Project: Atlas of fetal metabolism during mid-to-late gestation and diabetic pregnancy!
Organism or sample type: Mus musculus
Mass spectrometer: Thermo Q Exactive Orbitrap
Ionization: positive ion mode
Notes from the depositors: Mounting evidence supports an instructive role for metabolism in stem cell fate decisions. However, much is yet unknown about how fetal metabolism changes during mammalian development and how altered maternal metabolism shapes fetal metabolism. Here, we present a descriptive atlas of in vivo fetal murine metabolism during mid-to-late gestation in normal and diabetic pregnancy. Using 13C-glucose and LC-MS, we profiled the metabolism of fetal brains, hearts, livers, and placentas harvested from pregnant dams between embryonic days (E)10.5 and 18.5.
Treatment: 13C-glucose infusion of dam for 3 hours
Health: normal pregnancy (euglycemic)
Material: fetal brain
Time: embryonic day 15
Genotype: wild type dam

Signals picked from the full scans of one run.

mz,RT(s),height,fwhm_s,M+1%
233.1239,785,7.4e3,13,-
180.9039,785,6.8e3,212,-
244.9327,785,6.6e3,201,-
218.9358,785,4.4e3,49,-
142.9480,788,6.2e4,225,-
189.0660,788,5.7e4,24,-
203.0064,788,2.7e4,147,-
189.1066,788,2.7e4,27,-
189.1641,788,2.2e4,27,-
189.1417,788,1.8e4,27,-
189.1229,788,1.7e4,34,-
274.0565,788,1.4e4,200,-
223.9540,788,1.2e4,205,-
124.0412,788,1.1e4,362,-
313.9827,788,9.2e3,73,-
172.1081,788,9.1e3,41,-
118.0526,788,8.5e3,127,-
212.0690,788,7.3e3,74,-
177.0545,788,5.5e3,198,-
331.0015,788,5.3e3,27,-
451.1184,791,8.2e4,21,32
473.1007,791,4.0e4,21,27
189.1252,791,3.9e4,31,-
189.2045,791,3.8e4,24,-
495.0835,791,6.4e3,14,-
257.1489,795,1.7e4,81,-
290.0340,795,1.2e4,208,-
332.0531,795,6.4e3,151,-
200.1280,795,5.7e3,229,-
157.0857,795,4.7e3,81,-
193.0016,795,4.4e3,117,-
180.0616,798,9.2e3,169,-
198.9430,798,9.1e3,137,-
115.0868,798,3.9e3,35,-
212.0106,802,4.1e4,21,-
239.9319,802,9.0e3,212,-
175.0558,802,5.6e3,25,-
117.0912,802,4.5e3,46,-
104.0745,802,4.4e3,96,-
322.9096,805,8.9e3,116,-
179.0275,805,7.5e3,194,-
260.0102,805,6.3e3,144,-
270.1805,805,5.8e3,134,-
171.1203,805,5.1e3,160,-
188.9576,805,5.0e3,184,-
194.0980,805,4.4e3,46,-
212.0498,809,1.1e4,52,-
212.0751,809,6.8e3,21,-
161.0920,812,5.4e3,141,-
226.1074,812,5.0e3,88,-
118.0908,812,4.6e3,64,-
142.9385,812,4.4e3,25,-
200.2009,812,4.3e3,61,-
212.1255,816,3.3e4,21,-
261.1205,816,3.2e4,225,-
117.1024,816,5.5e3,208,-
99.0557,816,4.9e3,198,-
205.0041,816,4.5e3,40,-
342.2013,820,6.9e3,128,-
274.1756,820,6.3e3,131,-
103.0870,820,5.0e3,170,-
104.0434,827,7.5e3,43,-
274.9306,827,6.5e3,124,-
366.9100,827,4.8e3,18,-
223.9859,827,3.9e3,61,-
490.8926,827,3.8e3,14,-
262.8877,830,6.4e4,29,-
274.9588,830,6.3e4,29,-
279.9142,830,3.6e4,29,-
284.8696,830,3.2e4,29,-
306.8515,830,1.0e4,25,-
325.8960,830,9.6e3,25,-
104.0826,830,7.8e3,99,-
469.0198,830,6.1e3,18,-
320.9275,830,5.7e3,18,-
300.8433,830,5.6e3,18,-
344.9280,830,5.5e3,29,-
495.8479,830,5.1e3,21,-
144.1383,830,4.1e3,47,-
473.9751,830,3.8e3,18,-
360.9054,834,7.7e3,29,-
278.8614,834,5.9e3,18,-
198.0071,834,4.7e3,29,-
399.8452,841,4.5e3,14,-
337.8983,845,1.3e5,25,-
354.9248,845,9.7e4,25,-
342.8537,845,3.4e4,25,-
359.8801,845,3.3e4,25,-
364.8356,845,2.8e4,25,-
400.8951,845,9.5e3,21,-
386.8173,845,9.1e3,21,-
416.8719,845,5.8e3,21,-
167.1469,845,3.9e3,32,-
212.0617,848,5.6e4,50,-
212.1739,848,3.7e4,32,-
141.0508,848,3.6e4,242,-
104.0594,848,7.9e3,145,-
118.0725,848,7.2e3,89,-
171.0885,848,7.1e3,72,-
405.8496,848,6.8e3,18,-
195.9739,848,5.3e3,173,-
113.0599,848,4.7e3,60,-
80.0251,848,4.2e3,43,-
197.0086,852,1.1e4,180,-
171.1723,852,6.8e3,163,-
185.1536,852,4.2e3,75,-
174.1488,852,3.9e3,50,-
216.1594,852,3.6e3,22,-
122.0064,855,3.4e4,222,-
166.0497,855,4.2e3,25,-
104.0673,855,3.7e3,29,-
112.0759,855,3.5e3,29,-
212.0131,859,5.7e4,79,8
212.1295,859,5.7e4,68,-
212.0576,859,2.9e4,25,-
277.0943,859,8.6e3,166,-
280.9832,859,8.4e3,190,-
217.0817,859,4.4e3,181,-
212.0732,862,9.8e3,121,-
203.0525,862,9.3e3,188,-
239.9638,862,8.9e3,197,-
173.1364,866,4.8e3,198,-
87.0446,866,4.4e3,142,-
174.0760,866,3.7e3,29,-
134.0447,866,3.6e3,32,-
212.1352,870,1.5e4,50,-
284.9875,870,3.8e3,43,-
136.0214,873,3.5e4,88,-
434.8910,873,2.4e4,25,-
417.8643,873,1.1e4,22,-
453.9020,873,8.0e3,156,-
497.8871,873,6.8e3,18,-
439.8469,873,6.6e3,18,-
330.2014,873,4.8e3,103,-
286.2007,873,4.1e3,103,-
121.9731,873,3.9e3,25,-
235.9774,873,3.9e3,106,-
331.9436,877,5.8e3,148,-
290.9049,877,4.8e3,114,-
118.0821,877,4.5e3,198,-
117.0912,877,4.0e3,36,-
340.0282,877,3.9e3,46,-
334.9604,877,3.5e3,25,-
378.8998,880,1.5e4,177,-
325.9599,880,3.9e3,53,-
212.1190,884,9.3e3,124,-
212.1777,887,6.0e4,50,-
370.9812,887,1.3e4,176,-
275.9776,887,6.3e3,176,-
116.0021,891,4.5e3,166,-
187.1076,891,4.4e3,81,-
104.0673,891,3.5e3,28,-
193.0946,895,6.4e4,191,9
346.9811,895,2.6e4,163,15
375.9364,895,1.9e4,184,-
373.9442,895,1.4e4,110,-
221.0167,895,9.9e3,207,-
403.9368,895,6.1e3,132,-
260.9972,895,5.6e3,110,-
188.0917,895,4.4e3,106,-
288.1952,895,3.9e3,42,-
269.0040,898,9.3e3,117,-
256.9830,898,7.9e3,197,-
454.8684,898,6.3e3,163,-
419.9142,898,5.6e3,96,-
313.9541,898,4.7e3,120,-
380.1905,898,4.3e3,25,-
212.0907,902,8.0e4,39,-
174.0008,902,1.3e4,167,-
311.9442,902,7.0e3,166,-
225.1226,902,5.0e3,128,-
421.3209,902,4.9e3,145,-
142.0517,902,4.6e3,100,-
167.1470,902,4.5e3,42,-
166.0497,902,4.4e3,32,-
198.0165,902,4.4e3,53,-
137.9802,902,4.2e3,145,-
218.9358,902,4.2e3,35,-
212.1739,905,3.4e4,14,-
294.0246,905,5.5e3,177,-
202.0684,909,1.8e4,195,-
452.8799,909,1.0e4,113,-
432.8865,909,7.5e3,176,-
240.0477,909,6.1e3,156,-
200.2009,909,4.4e3,96,-
331.0012,909,4.1e3,49,-
135.0804,909,3.9e3,96,-
174.0759,909,3.5e3,17,-
170.1287,909,3.3e3,24,-
351.9366,912,2.8e4,167,-
250.9937,912,2.5e4,177,-
251.9777,912,1.9e4,163,-
173.0168,912,1.3e4,153,-
233.9673,912,1.2e4,177,-
257.9668,912,6.5e3,146,-
216.0478,912,6.4e3,171,-
437.9242,912,6.1e3,145,-
352.9708,912,5.4e3,78,-
155.9900,912,4.2e3,70,-
245.0195,912,3.9e3,21,-
